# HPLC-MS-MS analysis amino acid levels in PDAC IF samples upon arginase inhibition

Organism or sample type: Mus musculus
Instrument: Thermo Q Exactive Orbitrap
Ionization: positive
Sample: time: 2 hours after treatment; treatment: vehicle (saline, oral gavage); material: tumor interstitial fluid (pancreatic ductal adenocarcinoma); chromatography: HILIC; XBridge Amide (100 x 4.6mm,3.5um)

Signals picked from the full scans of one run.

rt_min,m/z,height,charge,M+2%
5.97,445.2319,4.0e4,-,-
5.97,159.1682,3.8e4,-,-
5.97,154.0972,3.5e4,-,-
5.97,276.2165,3.4e4,-,-
5.97,422.1945,3.1e4,-,-
5.97,497.2344,3.1e4,-,-
5.97,232.1904,3.0e4,-,-
5.99,172.9722,4.6e5,-,-
5.99,188.9460,4.5e5,-,-
5.99,174.1851,4.2e5,-,-
5.99,117.1133,3.3e5,-,-
5.99,153.0899,3.0e5,-,-
5.99,262.2009,2.5e5,-,-
5.99,312.2163,1.6e5,-,-
5.99,156.9982,1.1e5,-,-
5.99,232.9931,1.0e5,-,-
5.99,198.0103,9.0e4,-,-
5.99,365.1562,7.0e4,-,-
5.99,190.9441,6.9e4,-,-
5.99,165.1133,6.9e4,-,-
5.99,480.2773,6.7e4,-,-
5.99,275.0675,6.1e4,-,-
5.99,492.2122,5.3e4,-,-
5.99,230.2110,5.1e4,-,-
5.99,369.2389,4.8e4,-,-
5.99,191.0215,4.1e4,-,-
5.99,217.1042,3.6e4,-,-
5.99,305.1563,3.2e4,-,-
5.99,302.2426,3.1e4,-,-
6.02,197.0394,5.6e5,-,-
6.02,156.8450,3.5e5,-,-
6.02,360.2736,8.3e4,-,-
6.02,113.0344,6.9e4,-,-
6.02,154.0495,6.8e4,-,-
6.02,160.8411,5.6e4,-,-
6.02,175.0475,4.1e4,-,-
6.02,177.0655,4.0e4,-,-
6.04,158.8429,4.0e5,-,-
6.04,358.2579,2.6e5,1,-
6.04,142.8690,1.6e5,-,-
6.04,140.8711,1.5e5,-,-
6.04,442.3005,6.0e4,-,-
6.04,241.0927,5.7e4,-,-
6.04,243.9575,5.7e4,-,-
6.04,486.3262,5.2e4,-,-
6.04,147.0761,4.4e4,-,-
6.04,457.2914,4.0e4,-,-
6.07,287.1249,4.9e5,1,-
6.07,278.9551,4.0e5,-,-
6.07,168.0653,3.8e5,1,-
6.07,218.9429,3.7e5,-,-
6.07,369.1067,3.6e5,-,-
6.07,294.9287,3.0e5,-,-
6.07,202.9690,2.0e5,-,-
6.07,297.9905,1.9e5,-,-
6.07,167.0482,1.4e5,-,-
6.07,262.9815,1.3e5,-,-
6.07,353.1327,1.2e5,-,-
6.07,325.0804,1.1e5,-,-
6.07,463.2295,1.0e5,-,-
6.07,241.2032,9.2e4,-,-
6.07,98.9747,7.9e4,-,-
6.07,336.2156,7.7e4,-,-
6.07,150.0547,7.6e4,-,-
6.07,354.9408,7.5e4,-,-
6.07,407.0623,7.3e4,-,-
6.07,186.9951,7.1e4,-,-
6.07,296.9271,6.3e4,-,-
6.07,376.9315,6.3e4,-,-
6.07,241.9596,6.1e4,-,-
6.07,360.9574,5.7e4,-,-
6.07,220.9411,5.6e4,-,-
6.07,124.0238,5.4e4,-,-
6.07,419.2033,5.3e4,-,-
6.07,398.2736,5.2e4,-,-
6.07,323.0391,4.7e4,-,-
6.07,338.9662,4.3e4,-,-
6.07,197.9603,4.0e4,-,-
6.07,156.9836,3.6e4,-,-
6.07,375.1770,3.6e4,-,-
6.07,436.9437,3.5e4,-,-
6.07,276.8630,3.3e4,-,-
6.07,379.9924,3.2e4,-,-
6.07,280.9532,3.1e4,-,-
6.07,125.0902,3.0e4,-,-
6.07,316.9198,3.0e4,-,-
6.09,214.1587,1.8e5,-,-
6.09,200.1643,7.1e4,-,-
6.09,214.9625,3.9e4,-,-
6.09,481.1600,3.4e4,-,-
6.11,261.0731,4.9e4,-,-
6.11,83.0637,3.6e4,-,-
6.14,243.0986,2.3e5,-,-
6.14,468.2566,1.5e5,2,-
6.14,389.2039,1.1e5,-,-
6.14,245.0991,8.2e4,-,-
6.14,216.1591,5.1e4,-,-
6.14,166.0542,4.9e4,-,-
6.16,479.8061,7.1e5,2,-
6.16,457.7937,2.6e5,2,-
6.16,116.7935,2.2e5,-,-
6.16,420.1918,1.2e5,-,-
6.16,323.0650,9.3e4,-,-
6.16,472.7984,7.6e4,2,-
6.16,251.0771,7.2e4,-,-
6.16,317.2101,7.2e4,-,-
6.16,487.2342,7.1e4,2,-
6.16,124.9996,6.9e4,-,-
6.16,209.1644,5.3e4,-,-
6.16,200.0043,4.6e4,-,-
6.16,241.0253,3.8e4,-,-
6.16,117.0444,3.8e4,-,-
6.19,388.2685,6.5e5,1,-
6.19,286.2009,6.5e5,1,-
6.19,409.1979,5.8e5,1,-
6.19,490.2703,3.1e5,2,-
6.19,332.2425,2.9e5,-,-
6.19,200.9964,2.8e5,-,-
6.19,335.2212,2.6e5,-,-
6.19,240.0652,2.5e5,-,-
6.19,158.0122,1.9e5,-,-
6.19,393.2244,1.6e5,1,-
6.19,225.0716,1.5e5,-,-
6.19,476.2278,1.5e5,1,-
6.19,139.1228,1.1e5,-,-
6.19,423.1531,1.1e5,-,-
6.19,494.8107,1.0e5,-,-
6.19,418.1753,1.0e5,-,-
6.19,86.0599,9.0e4,-,-
6.19,226.0475,7.5e4,-,-
6.19,419.1821,6.2e4,-,-
6.19,479.2471,6.2e4,-,-
6.19,483.2621,5.9e4,-,-
6.19,263.0313,5.8e4,-,-
6.19,121.0502,5.2e4,-,-
6.19,491.1465,5.1e4,-,-
6.19,337.1430,4.7e4,-,-
6.19,89.0571,4.4e4,-,-
6.19,208.0747,4.4e4,-,-
6.19,324.9959,4.2e4,-,-
6.19,139.9877,4.1e4,-,-
6.19,245.0421,4.0e4,-,-
6.19,217.0493,3.8e4,-,-
6.19,498.2218,3.7e4,-,-
6.19,460.2716,3.6e4,-,-
6.19,242.0229,3.2e4,-,-
6.19,302.1958,3.2e4,-,-
6.19,189.8897,3.1e4,-,-
6.21,150.0581,4.0e5,1,-
6.21,206.0771,3.4e5,-,-
6.21,183.0612,2.5e5,-,-
6.21,188.0140,2.3e5,1,-
6.21,315.1334,2.0e5,-,-
6.21,218.0333,1.9e5,-,-
6.21,339.0170,1.6e5,-,-
6.21,208.1112,1.4e5,-,-
6.21,456.1316,1.1e5,1,-
6.21,172.0400,1.1e5,-,-
6.21,239.9769,9.7e4,-,-
6.21,410.3371,6.1e4,-,-
6.21,206.0271,5.9e4,-,-
6.21,238.9872,4.4e4,-,-
6.21,254.9607,4.2e4,-,-
6.21,254.9108,3.8e4,-,-
6.21,270.8846,3.7e4,-,-
6.21,319.9811,3.0e4,-,-
6.23,145.0970,5.8e5,1,-
6.23,128.0705,5.6e5,1,-
6.23,316.2336,9.2e4,-,-
6.23,111.0439,7.3e4,-,-
6.23,429.3175,5.8e4,-,-
6.23,230.9162,4.0e4,-,-
6.23,458.7823,3.3e4,-,-
6.26,141.1384,1.1e5,-,-
6.26,393.2464,5.1e4,-,-
6.26,182.1650,3.2e4,-,-
6.28,453.1665,1.6e5,-,-
6.28,113.0708,5.4e4,-,-
6.28,414.2143,5.0e4,-,-
6.28,180.1592,4.5e4,-,-
6.28,234.9371,3.7e4,-,-
6.28,440.2459,3.7e4,-,-
6.30,184.0564,7.6e5,-,-
6.30,154.0973,5.2e5,1,-
6.30,380.2552,4.7e5,1,-
6.30,185.0509,2.0e5,-,-
6.30,478.1963,1.7e5,1,-
6.30,382.2710,1.7e5,-,-
6.30,288.1778,1.0e5,-,-
6.30,426.3206,9.0e4,-,-
6.30,142.1589,8.0e4,-,-
6.30,296.1364,5.7e4,-,-
6.30,475.3243,5.7e4,-,-
6.30,219.0130,5.5e4,-,-
6.30,280.1627,5.3e4,-,-
6.30,259.0710,4.8e4,-,-
6.30,418.2110,4.1e4,-,-
6.30,198.2088,4.1e4,-,-
6.30,153.2090,3.9e4,-,-
6.30,89.0707,3.0e4,-,-
6.30,217.2290,3.0e4,-,-
6.30,177.9866,2.9e4,-,-
6.33,223.2729,5.4e5,1,-
6.33,170.1286,4.5e5,1,-
6.33,319.1632,3.1e5,-,-
6.33,219.0286,2.9e5,-,-
6.33,262.1057,1.9e5,-,-
6.33,163.1326,1.9e5,-,-
6.33,132.0499,1.8e5,-,-
6.33,217.0160,1.7e5,-,-
6.33,194.9954,1.6e5,-,-
6.33,154.2151,1.5e5,-,-
6.33,204.0268,1.3e5,-,-
6.33,239.0501,1.2e5,-,-
6.33,277.1043,1.1e5,-,-
6.33,321.1585,1.1e5,-,-
6.33,255.0276,9.7e4,-,-
6.33,186.0540,9.3e4,-,-
6.33,244.2493,8.8e4,-,-
6.33,170.0922,8.2e4,-,-
6.33,175.9895,8.1e4,-,-
6.33,232.9398,7.9e4,-,-
6.33,140.0816,7.1e4,-,-
6.33,217.1042,7.1e4,-,-
6.33,213.0632,6.7e4,-,-
6.33,264.1011,6.5e4,-,-
6.33,97.9912,6.2e4,-,-
6.33,179.0080,5.7e4,-,-
6.33,160.1805,5.7e4,-,-
6.33,222.0419,5.3e4,-,-
6.33,216.2199,5.2e4,-,-
6.33,218.0067,5.1e4,-,-
6.33,89.0685,5.0e4,-,-
6.33,266.1514,4.8e4,-,-
6.33,111.0390,4.7e4,-,-
6.33,235.1188,4.6e4,-,-
6.33,196.9923,4.2e4,-,-
6.33,194.9820,4.0e4,-,-
6.33,223.0325,3.7e4,-,-
6.33,124.0480,3.5e4,-,-
6.33,153.0659,3.5e4,-,-
6.33,143.1178,3.0e4,-,-
6.33,265.8194,2.9e4,-,-
6.35,130.5425,5.8e5,-,-
6.35,159.0073,5.3e5,-,-
6.35,260.0663,4.8e5,1,-
6.35,379.1271,3.5e5,1,-
6.35,236.0218,3.1e5,-,-
6.35,109.5316,2.7e5,-,-
6.35,218.0445,2.2e5,-,-
6.35,181.0389,1.8e5,-,-
6.35,121.0719,1.7e5,-,-
6.35,83.0215,1.5e5,-,-
6.35,100.5262,1.4e5,-,-
6.35,119.0345,1.3e5,-,-
6.35,396.1538,1.3e5,-,-
6.35,110.0292,1.2e5,-,-
6.35,244.0888,1.2e5,-,-
6.35,100.0286,1.2e5,-,-
6.35,314.2796,1.1e5,-,-
6.35,140.0453,9.2e4,-,-
6.35,91.0231,9.1e4,-,-
6.35,238.0187,8.9e4,-,-
6.35,141.5527,8.4e4,-,-
6.35,279.0720,8.3e4,-,-
6.35,121.5412,8.2e4,-,-
6.35,98.9954,8.1e4,-,-
6.35,331.9878,7.8e4,3,-
6.35,62.0368,7.3e4,-,-
6.35,112.0383,7.2e4,-,-
6.35,201.0311,6.6e4,-,-
6.35,417.0831,6.4e4,-,-
6.35,122.5470,6.3e4,-,-
6.35,140.0128,6.1e4,-,-
6.35,120.5420,5.8e4,-,-
6.35,249.9221,5.3e4,-,-
6.35,122.5536,5.3e4,-,-
6.35,374.2525,5.0e4,-,-
6.35,180.0442,4.6e4,-,-
6.35,78.0661,4.2e4,-,-
6.35,156.1130,3.9e4,-,-
6.35,188.8253,3.8e4,-,-
6.35,265.1768,3.1e4,-,-
6.35,208.8955,2.9e4,-,-
6.38,164.9349,7.7e5,-,-
6.38,148.9610,7.0e5,-,-
6.38,139.0177,2.2e5,-,-
6.38,166.9330,9.6e4,-,-
6.38,147.1621,9.4e4,-,-
6.38,190.1435,9.3e4,-,-
6.38,137.0456,8.8e4,-,-
6.38,233.0781,8.2e4,-,-
6.38,255.9769,7.7e4,-,-
6.38,240.0030,6.9e4,-,-
6.38,321.0587,6.5e4,-,-
6.38,321.1303,6.0e4,-,-
6.38,481.2038,5.5e4,-,-
6.38,177.0182,5.0e4,-,-
6.38,378.2393,4.7e4,-,-
6.38,75.0916,4.7e4,-,-
6.38,284.2327,4.5e4,-,-
6.38,166.0973,3.7e4,-,-
6.38,150.1274,3.7e4,-,-
6.38,251.9192,3.5e4,-,-
6.38,245.0534,3.5e4,-,-
6.38,257.0246,3.3e4,-,-
6.40,132.9871,2.5e5,-,-
6.40,298.1409,1.7e5,-,-
6.40,184.1805,1.4e5,-,-
6.40,225.0829,1.4e5,-,-
6.40,195.1490,1.1e5,-,-
6.40,156.1017,9.4e4,-,-
6.40,282.1672,8.6e4,-,-
6.40,192.2308,7.5e4,-,-
6.40,437.1778,7.0e4,-,-
6.40,284.9792,6.2e4,-,-
6.40,434.3117,6.1e4,-,-
6.40,225.1343,4.4e4,-,-
6.40,150.9592,3.9e4,-,-
6.40,143.0295,3.4e4,-,-
6.40,192.1379,3.3e4,-,-
6.40,465.2601,3.0e4,-,-
6.42,218.1748,3.2e5,-,-
6.42,256.9844,2.0e5,-,-
6.42,214.1547,1.3e5,-,-
6.42,320.1808,1.0e5,-,-
6.42,286.2483,6.5e4,-,-
6.42,169.0582,4.8e4,-,-
6.42,73.0760,4.7e4,-,-
6.42,225.0331,4.7e4,-,-
6.42,251.1024,3.5e4,-,-
6.45,241.0111,1.4e5,-,-
6.45,265.9734,1.2e5,-,-
6.45,249.9997,7.7e4,-,-
6.45,220.1365,6.3e4,-,-
6.45,186.8280,6.0e4,-,-
6.45,283.1031,3.5e4,-,-
6.45,248.1631,3.2e4,-,-
6.45,87.0916,3.2e4,-,-
6.45,224.9468,3.2e4,-,-
6.45,262.7578,3.1e4,-,-
6.47,101.0709,5.3e5,-,-
6.47,183.1489,6.8e4,-,-
6.47,228.1619,6.2e4,-,-
6.47,306.9496,5.3e4,-,-
6.47,202.9938,5.2e4,-,-
6.47,322.9234,4.0e4,-,-
6.50,341.1560,6.7e4,-,-
6.50,151.0613,4.0e4,-,-
6.50,246.7837,3.2e4,-,-
6.52,160.1329,2.9e5,-,-
6.52,126.1276,2.4e5,-,-
6.52,304.2111,1.5e5,-,-
6.52,258.1696,8.2e4,-,-
6.52,138.0912,5.2e4,-,-
6.52,206.1510,4.5e4,-,-
6.52,234.9611,3.6e4,-,-
6.52,164.1280,3.4e4,-,-
6.52,302.1703,3.3e4,-,-
6.54,199.0010,8.1e5,-,-
6.54,206.1146,2.6e5,-,-
6.54,280.1683,1.3e5,-,-
6.54,191.0224,1.1e5,-,-
6.54,232.0488,1.1e5,-,-
6.54,98.9748,9.7e4,-,-
6.54,226.1910,8.1e4,-,-
6.54,238.9814,7.2e4,-,-
6.54,89.1072,7.0e4,-,-
6.54,175.0449,6.9e4,-,-
6.54,191.0078,5.8e4,-,-
6.54,206.9817,5.0e4,-,-
6.54,282.0531,4.5e4,-,-
6.54,251.0434,3.8e4,-,-
6.54,240.0274,3.4e4,-,-
6.54,454.3415,3.3e4,-,-
6.54,229.1408,3.0e4,-,-
6.54,251.9489,3.0e4,-,-
6.57,260.0714,5.3e5,1,8
6.57,244.0974,2.5e5,-,-
6.57,270.8847,4.1e4,-,-
6.57,216.0274,3.9e4,-,-
6.57,259.2400,3.6e4,-,-
6.57,125.0901,3.5e4,-,-
6.57,240.9752,3.0e4,-,-
6.59,227.2226,3.5e5,1,-
6.59,199.9989,3.5e5,-,-
6.59,316.1607,1.4e5,-,-
6.59,94.9295,1.3e5,-,-
6.59,354.9405,1.1e5,-,-
6.59,127.1228,7.3e4,-,-
6.59,141.0049,5.5e4,-,-
6.59,358.0113,5.3e4,-,-
6.59,123.9406,3.9e4,-,-
6.59,252.9717,3.8e4,-,-
6.59,452.9175,3.4e4,-,-
6.62,196.9521,5.5e5,1,10
6.62,197.1031,5.2e5,-,-
6.62,294.9288,5.0e5,1,20
6.62,174.1487,4.7e5,1,-
6.62,201.0261,1.7e5,-,-
